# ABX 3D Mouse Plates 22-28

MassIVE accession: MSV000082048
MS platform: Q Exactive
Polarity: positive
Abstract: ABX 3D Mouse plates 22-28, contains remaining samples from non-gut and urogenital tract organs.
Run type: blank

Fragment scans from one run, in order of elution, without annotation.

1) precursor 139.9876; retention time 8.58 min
m/z          Intensity
116.9717     1000
57.9352      177
98.9611      93
139.9876     48
74.0966      46

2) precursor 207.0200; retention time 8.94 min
m/z          Intensity
115.9639     1000
133.9744     245
184.0008     121
165.9911     90
165.1135     69
156.9903     51
148.0870     20

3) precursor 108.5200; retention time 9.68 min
m/z          Intensity
67.0545      1000
81.0697      305
53.9270      256
56.9877      241

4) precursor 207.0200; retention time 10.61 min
m/z          Intensity
115.9639     1000
133.9744     312
184.0013     154
165.9911     106
165.1129     40
156.9902     38

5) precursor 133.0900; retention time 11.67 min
m/z          Intensity
89.0596      1000
64.9275      940
123.9638     709
89.0016      550
98.0071      157
99.0057      151
117.9589     135
90.0007      109
118.9675     105
59.9306      74

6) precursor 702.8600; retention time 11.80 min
m/z          Intensity
226.9513     1000
90.9765      577
158.9638     564
184.0729     318
362.9254     150
294.9375     47
124.9996     22

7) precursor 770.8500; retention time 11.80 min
m/z          Intensity
226.9512     1000
158.9638     698
90.9765      562
362.9249     144
645.8848     41
294.9366     38
666.6262     38
722.1549     38
697.6902     37
261.0493     32
657.4770     31
544.5743     31
73.0906      26
182.9754     26

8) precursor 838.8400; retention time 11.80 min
m/z          Intensity
226.9511     1000
158.9641     587
90.9766      537
362.9254     117
572.6098     59
150.8080     58
566.9468     57
241.2026     57
162.0011     56
162.8076     48
157.0698     46

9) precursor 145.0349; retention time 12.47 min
m/z          Intensity
122.0190     1000
121.9660     838
84.9598      132
103.9553     119
118.9671     101
90.9476      95
62.9293      91
55.9348      87
126.9552     68
72.9374      49
97.0076      47
104.0086     43
140.0301     21
